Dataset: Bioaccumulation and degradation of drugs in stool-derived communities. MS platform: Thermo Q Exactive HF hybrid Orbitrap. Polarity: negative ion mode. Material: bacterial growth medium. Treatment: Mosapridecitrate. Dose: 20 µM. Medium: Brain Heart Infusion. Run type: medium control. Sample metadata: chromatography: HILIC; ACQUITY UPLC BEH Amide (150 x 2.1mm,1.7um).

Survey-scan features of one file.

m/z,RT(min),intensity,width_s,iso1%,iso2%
155.011,1.58,1.5e5,2,-,-
410.134,1.58,1.4e5,11,-,-
247.063,1.59,1.1e6,4,10,-
239.077,1.59,9.1e5,4,-,-
177.022,1.59,8.8e5,8,-,-
218.960,1.59,6.6e5,5,-,-
362.150,1.59,5.2e5,5,26,32
414.188,1.59,3.8e5,7,-,-
191.002,1.59,3.7e5,7,-,-
113.007,1.59,3.3e5,10,-,-
446.214,1.59,2.8e5,5,-,-
187.022,1.59,2.3e5,8,-,-
383.144,1.59,2.1e5,6,-,-
261.059,1.59,1.8e5,3,-,-
347.146,1.59,1.7e5,4,-,-
292.997,1.59,1.6e5,3,-,-
393.134,1.60,7.7e5,5,-,-
129.019,1.60,6.3e5,9,-,-
389.168,1.60,3.9e5,5,-,-
246.067,1.60,3.1e5,3,-,-
478.186,1.60,3.0e5,4,39,-
189.040,1.60,2.2e5,6,-,-
73.029,1.60,2.2e5,5,-,-
653.353,1.60,1.6e5,4,-,-
174.022,1.60,1.5e5,8,-,-
254.089,1.60,7.7e5,4,-,-
134.039,1.60,4.7e5,5,-,-
159.007,1.60,2.6e5,12,-,-
522.176,1.60,2.1e5,3,-,-
80.964,1.60,1.8e5,6,-,-
133.022,1.61,4.9e5,5,-,-
222.063,1.61,3.8e5,4,-,-
294.119,1.61,1.9e5,5,-,-
133.044,1.61,1.6e5,2,-,-
437.124,1.61,1.5e5,4,-,-
402.188,1.62,2.5e5,6,-,-
301.012,1.62,1.7e5,8,-,-
68.995,1.62,1.4e6,12,-,-
160.061,1.62,1.1e6,6,-,-
277.096,1.62,1.0e6,8,16,39
325.081,1.62,7.6e5,5,-,-
469.231,1.62,7.0e5,5,23,-
188.056,1.62,7.0e5,13,-,-
242.117,1.62,6.5e5,5,-,-
285.055,1.62,5.5e5,5,-,-
387.050,1.62,5.3e5,4,-,-
372.160,1.62,5.0e5,5,-,-
440.166,1.62,3.6e5,12,-,-
127.000,1.62,3.2e5,10,-,-
614.287,1.62,2.5e5,2,-,-
107.035,1.62,2.5e5,5,-,-
327.078,1.62,2.2e5,6,-,-
527.182,1.62,2.2e5,4,-,-
134.483,1.62,2.1e5,3,-,-
242.175,1.62,2.0e5,4,-,-
133.612,1.62,2.0e5,3,-,-
317.007,1.62,1.8e5,5,-,-
437.241,1.62,1.7e5,11,-,-
359.136,1.62,1.7e5,4,-,-
205.029,1.62,1.7e5,8,-,-
60.531,1.62,1.5e5,4,-,-
96.969,1.62,1.3e5,10,-,-
217.013,1.62,1.3e5,10,-,-
197.129,1.63,1.4e6,6,13,-
60.280,1.63,8.1e5,5,-,-
60.279,1.63,7.9e5,5,-,-
82.953,1.63,6.0e5,13,-,-
180.052,1.63,6.0e5,4,-,-
376.174,1.63,6.0e5,3,-,-
268.105,1.63,5.3e5,5,-,-
220.098,1.63,4.7e5,5,-,-
167.056,1.63,4.1e5,5,-,-
313.131,1.63,3.5e5,5,-,-
341.045,1.63,3.4e5,6,-,-
505.229,1.63,3.3e5,6,-,-
104.034,1.63,2.8e5,19,-,-
358.162,1.63,2.6e5,3,-,-
263.104,1.63,2.1e5,2,-,-
239.015,1.63,2.0e5,10,-,-
457.231,1.63,1.9e5,8,-,-
139.006,1.63,1.7e5,4,-,-
299.016,1.63,1.6e5,15,-,-
779.293,1.63,1.5e5,4,-,-
374.172,1.64,4.4e5,3,-,-
197.042,1.64,3.7e5,4,-,-
170.023,1.64,3.5e5,5,-,-
403.172,1.64,1.9e5,9,-,-
395.077,1.64,1.9e5,3,-,-
339.096,1.64,1.8e5,7,-,-
536.310,1.64,1.8e5,4,-,-
120.811,1.64,1.8e5,5,-,-
120.814,1.64,1.4e5,5,-,-
290.034,1.64,1.4e5,5,-,-
236.999,1.64,1.3e5,9,-,-
61.987,1.65,9.4e5,7,-,-
140.035,1.65,4.1e5,8,-,-
133.078,1.65,3.0e5,12,-,-
237.007,1.65,2.6e5,6,-,-
119.011,1.65,2.3e5,3,-,-
616.299,1.65,1.9e5,4,-,-
450.189,1.65,1.6e5,2,-,-
483.448,1.65,1.6e5,4,-,-
172.020,1.65,1.6e5,4,-,-
423.142,1.65,1.5e5,3,-,-
232.932,1.65,1.4e5,5,-,-
111.019,1.65,1.2e6,3,-,-
309.107,1.65,4.0e5,5,-,-
252.088,1.65,2.7e5,11,-,-
133.023,1.65,2.6e5,7,-,-
141.018,1.65,2.3e5,3,-,-
121.299,1.65,1.4e5,3,-,-
485.390,1.65,1.3e5,3,-,-
288.109,1.66,2.5e5,5,-,-
285.018,1.66,1.6e5,6,-,-
224.005,1.66,1.4e5,5,-,-
200.056,1.67,6.8e5,4,-,-
299.034,1.67,3.6e5,7,-,-
404.131,1.67,2.9e5,3,-,-
529.125,1.67,2.6e5,3,-,-
468.075,1.67,1.8e5,3,-,-
453.082,1.67,1.6e5,4,-,-
138.019,1.67,1.5e5,44,-,-
327.024,1.67,1.2e6,5,-,-
333.094,1.67,7.4e5,4,-,-
208.061,1.67,4.7e5,8,-,-
388.993,1.67,4.1e5,4,-,-
329.020,1.67,4.0e5,4,-,-
518.226,1.67,3.4e5,3,-,-
471.173,1.67,2.8e5,4,-,-
542.227,1.67,2.7e5,3,-,-
570.242,1.67,2.4e5,4,-,-
413.184,1.67,2.4e5,7,-,-
534.294,1.67,2.3e5,5,-,-
100.003,1.67,2.2e5,11,-,-
432.126,1.67,1.7e5,2,-,-
487.114,1.67,1.5e5,2,-,-
121.297,1.67,1.3e5,4,-,-
495.118,1.68,9.5e5,3,18,-
72.268,1.68,5.1e5,4,-,-
379.082,1.68,4.0e5,3,-,-
405.115,1.68,3.7e5,5,-,-
494.122,1.68,2.7e5,4,-,-
487.133,1.68,2.4e5,3,-,-
421.093,1.68,2.4e5,4,-,-
383.990,1.68,2.1e5,3,-,-
373.089,1.68,2.1e5,4,-,-
184.958,1.68,1.8e5,4,-,-
181.036,1.68,1.8e5,4,-,-
391.135,1.68,1.7e5,5,-,-
232.029,1.68,1.4e5,5,-,-
342.987,1.69,1.2e6,4,-,-
60.766,1.69,7.9e5,4,-,-
110.024,1.69,7.8e5,5,-,-
60.765,1.69,5.9e5,4,-,-
244.059,1.69,5.2e5,4,-,-
72.266,1.69,4.5e5,4,-,-
452.131,1.69,4.5e5,4,-,-
311.050,1.69,3.8e5,3,-,-
459.174,1.69,3.1e5,3,-,-
152.035,1.69,3.0e5,4,-,-
341.040,1.69,3.0e5,4,-,-
389.062,1.69,2.9e5,3,-,-
421.068,1.69,1.9e5,3,-,-
112.964,1.69,1.8e5,2,-,-
349.013,1.69,1.8e5,12,-,-
345.038,1.69,1.5e5,11,-,-
66.143,1.69,1.4e5,3,-,-
360.998,1.69,1.3e5,3,-,-
347.073,1.70,1.1e6,4,-,-
339.065,1.70,6.0e5,4,-,-
385.089,1.70,5.8e5,3,-,-
163.070,1.70,3.2e5,4,-,-
344.074,1.70,2.7e5,3,-,-
371.071,1.70,2.6e5,4,-,-
234.956,1.70,2.6e5,3,-,-
416.132,1.70,2.3e5,3,-,-
361.089,1.70,2.0e5,4,-,-
182.045,1.70,1.8e5,3,-,-
328.027,1.70,1.6e5,3,-,-
89.263,1.70,1.5e5,3,-,-
496.158,1.70,1.5e5,3,-,-
400.135,1.70,1.5e5,3,-,-
89.265,1.70,1.4e5,3,-,-
544.169,1.70,1.5e6,3,30,-
379.101,1.70,9.6e5,3,19,-
448.158,1.70,7.4e5,3,26,-
92.024,1.70,3.8e5,5,-,-
381.061,1.70,2.9e5,5,-,-
504.184,1.70,2.2e5,3,-,-
445.159,1.70,2.1e5,3,-,-
517.216,1.70,1.7e5,3,-,-
92.006,1.70,1.5e5,5,-,-
244.082,1.71,5.9e5,8,-,-
262.039,1.71,5.8e5,6,-,-
518.145,1.71,5.7e5,3,-,-
136.028,1.71,4.7e5,4,-,-
118.040,1.71,4.5e5,5,-,-
451.067,1.71,4.3e5,4,-,-
147.066,1.71,4.1e5,10,-,-
141.018,1.71,4.0e5,3,-,-
503.200,1.71,3.8e5,3,-,-
358.198,1.71,2.2e5,11,-,-
292.083,1.71,1.9e5,6,-,-
507.140,1.71,1.8e5,3,-,-
493.125,1.71,1.8e5,3,-,-
281.076,1.71,1.4e5,4,-,-
291.083,1.71,1.4e5,3,-,-
363.029,1.71,1.4e5,14,-,-
322.105,1.72,7.1e5,4,-,-
435.119,1.72,6.9e5,3,-,-
260.114,1.72,5.6e5,5,-,-
245.114,1.72,3.7e5,7,-,-
103.003,1.72,3.4e5,10,-,-
349.127,1.72,3.2e5,3,-,-
402.128,1.72,2.6e5,2,-,-
282.091,1.72,2.5e5,5,-,-
281.026,1.72,2.0e5,6,-,-
572.258,1.72,1.9e5,3,-,-
245.077,1.72,1.6e5,3,-,-
286.141,1.72,1.4e5,3,-,-
188.002,1.72,1.1e6,5,-,-
263.071,1.72,6.5e5,5,-,-
383.132,1.72,5.4e5,5,-,-
488.179,1.72,4.4e5,2,50,-
408.116,1.72,3.7e5,5,-,-
276.060,1.72,3.4e5,4,-,-
490.195,1.72,3.1e5,2,-,-
317.978,1.72,3.1e5,6,-,-
112.962,1.72,2.9e5,7,-,-
347.111,1.72,2.7e5,3,-,-
146.045,1.72,2.6e5,10,-,-
370.100,1.72,2.5e5,3,-,-
132.029,1.72,1.6e5,8,-,-
90.987,1.72,1.3e5,9,-,-
296.125,1.72,1.3e5,8,-,-
148.043,1.73,9.0e5,5,-,-
476.179,1.73,7.2e5,2,-,-
61.987,1.73,7.1e5,2,-,-
201.088,1.73,6.7e5,5,-,-
169.098,1.73,6.7e5,3,-,-
567.196,1.73,6.3e5,3,35,-
136.991,1.73,5.1e5,5,-,-
139.051,1.73,4.4e5,4,-,-
362.092,1.73,4.2e5,6,-,-
335.111,1.73,3.8e5,2,-,-
471.185,1.73,3.3e5,3,-,-
141.018,1.73,3.3e5,2,-,-
273.146,1.73,3.1e5,10,-,-
204.981,1.73,2.5e5,4,-,-
433.134,1.73,2.1e5,3,-,-
475.159,1.73,2.1e5,3,-,-
279.059,1.73,1.8e5,4,-,-
220.065,1.73,1.6e5,4,-,-
238.072,1.73,1.4e5,3,-,-
79.956,1.73,1.4e5,6,-,-
191.049,1.74,8.2e5,4,-,-
155.082,1.74,7.7e5,3,-,-
399.152,1.74,7.1e5,2,-,-
167.082,1.74,5.9e5,3,-,-
411.152,1.74,3.2e5,3,-,-
313.650,1.74,2.8e5,3,-,-
263.104,1.74,2.7e5,4,-,-
113.008,1.74,2.7e5,5,-,-
310.551,1.74,2.6e5,3,-,-
299.125,1.74,2.3e5,3,-,-
244.130,1.74,2.3e5,6,-,-
413.168,1.74,2.2e5,3,-,-
453.072,1.74,2.1e5,3,-,-
441.200,1.74,1.4e5,3,-,-
232.931,1.74,1.3e5,4,-,-
512.157,1.74,7.4e5,3,34,-
200.069,1.74,3.1e5,3,-,-
421.135,1.74,3.1e5,2,-,-
305.042,1.74,2.8e5,4,-,-
127.050,1.74,2.4e5,5,-,-
617.229,1.74,2.0e5,7,-,-
116.542,1.74,1.9e5,3,-,-
328.152,1.74,1.8e5,8,-,-
407.017,1.74,1.6e5,3,-,-
116.544,1.74,1.5e5,3,-,-
119.542,1.74,1.5e5,3,-,-
78.275,1.74,1.4e5,4,-,-
61.534,1.74,1.4e5,2,-,-
281.088,1.75,1.4e6,5,-,-
541.173,1.75,1.2e6,3,25,-
78.023,1.75,1.1e6,4,-,-
78.025,1.75,1.1e6,4,-,-
329.135,1.75,7.6e5,5,16,-
87.008,1.75,6.9e5,9,-,-
458.146,1.75,6.7e5,3,-,-
298.997,1.75,6.6e5,4,-,-
401.151,1.75,5.7e5,6,-,-
526.227,1.75,4.6e5,3,-,-
474.094,1.75,4.6e5,3,-,-
350.051,1.75,4.4e5,4,-,-
354.106,1.75,4.3e5,6,-,-
300.157,1.75,3.9e5,4,-,-
273.109,1.75,3.4e5,12,-,-
364.067,1.75,2.9e5,4,-,-
373.123,1.75,2.6e5,4,-,-
349.075,1.75,2.4e5,5,-,-
235.082,1.75,2.2e5,5,-,-
201.034,1.75,2.0e5,4,-,-
194.988,1.75,1.8e5,5,-,-
187.018,1.75,1.8e5,6,-,-
78.274,1.75,1.7e5,4,-,-
297.055,1.75,1.7e5,2,-,-
174.022,1.75,1.7e5,8,-,-
413.024,1.75,1.6e5,3,-,-
310.997,1.75,1.5e5,5,-,-
212.069,1.75,1.4e5,3,-,-
305.023,1.75,1.4e5,6,-,-
352.047,1.75,1.4e5,3,-,-
95.020,1.75,1.3e5,3,-,-
321.109,1.76,1.1e6,2,13,-
291.099,1.76,9.3e5,3,-,-
366.014,1.76,8.2e5,4,18,-
411.225,1.76,5.5e5,5,-,-
412.020,1.76,3.4e5,4,-,-
267.060,1.76,3.3e5,5,-,-
540.176,1.76,3.0e5,4,-,-
247.039,1.76,1.9e5,3,-,-
192.033,1.76,1.4e5,5,-,-
358.144,1.77,4.9e5,4,-,-
211.028,1.77,2.6e5,3,-,-
202.018,1.77,2.3e5,3,-,-
290.034,1.77,2.2e5,2,-,-
314.136,1.77,2.2e5,19,-,-
190.072,1.77,2.1e5,3,-,-
368.183,1.77,1.9e5,4,-,-
385.173,1.77,1.8e5,2,-,-
425.143,1.77,1.8e5,3,-,-
398.103,1.77,1.3e5,2,-,-
75.008,1.77,9.2e5,2,-,-
428.143,1.77,2.9e5,3,-,-
386.132,1.77,2.7e5,7,-,-
175.024,1.77,1.8e5,4,-,-
112.981,1.77,1.5e5,2,-,-
328.188,1.78,8.7e5,7,21,-
290.115,1.78,6.7e5,3,-,-
405.115,1.78,2.2e5,2,-,-
453.211,1.78,1.3e5,5,-,-
356.121,1.79,4.7e5,7,17,-
348.178,1.79,4.6e5,3,-,-
336.120,1.79,2.5e5,3,-,-
360.178,1.79,2.3e5,3,-,-
333.094,1.79,1.8e5,2,-,-
113.035,1.79,8.3e5,2,-,-
319.078,1.79,7.6e5,4,10,-
162.042,1.79,4.1e5,3,-,-
318.044,1.79,1.6e5,2,-,-
188.933,1.79,1.4e5,9,-,-
404.183,1.79,1.4e5,4,-,-
114.019,1.80,1.7e5,4,-,-
338.110,1.80,1.5e5,3,-,-
146.938,1.81,1.2e6,44,-,-
186.113,1.81,9.9e5,5,9,-
165.078,1.81,6.3e5,3,-,-
250.057,1.81,3.2e5,3,-,-
294.029,1.81,2.4e5,4,-,-
204.051,1.81,2.3e5,3,-,-
184.074,1.81,2.0e5,3,-,-
262.091,1.81,1.6e5,3,-,-
282.156,1.81,1.5e5,3,-,-
173.104,1.81,1.4e5,13,-,-
309.101,1.81,2.5e5,3,-,-
133.078,1.81,2.0e5,4,-,-
312.167,1.81,1.8e5,3,-,-
211.083,1.81,1.7e5,3,-,-
350.143,1.81,1.7e5,3,-,-
224.114,1.82,7.8e5,3,7,-
254.125,1.82,2.4e5,3,-,-
280.068,1.82,2.2e5,3,-,-
102.948,1.82,2.1e5,11,-,-
424.209,1.82,1.3e5,3,-,-
143.045,1.83,1.1e6,3,6,7
245.078,1.83,5.5e5,3,10,-
241.083,1.83,5.1e5,8,-,-
169.061,1.83,1.8e5,3,-,-
212.104,1.83,1.3e5,4,-,-
425.241,1.84,1.0e6,9,22,-
184.061,1.84,7.4e5,4,10,-
174.933,1.84,2.8e5,5,-,-
255.072,1.85,6.4e5,3,-,-
313.114,1.85,3.7e5,4,-,-
197.056,1.85,1.7e5,6,-,-
745.358,1.86,8.2e5,5,42,12
119.034,1.86,7.7e5,13,-,-
99.044,1.86,4.3e5,4,-,-
275.039,1.86,4.0e5,3,-,-
215.049,1.86,3.5e5,3,-,-
245.114,1.86,2.6e5,5,-,-
261.088,1.86,2.5e5,4,-,-
154.061,1.86,1.9e5,3,-,-
508.278,1.86,1.8e5,4,-,-
101.004,1.86,1.7e5,4,-,-
191.997,1.86,1.4e5,5,-,-
101.024,1.87,8.2e5,12,-,-
339.176,1.87,2.9e5,6,-,-
124.040,1.87,2.8e5,29,-,-
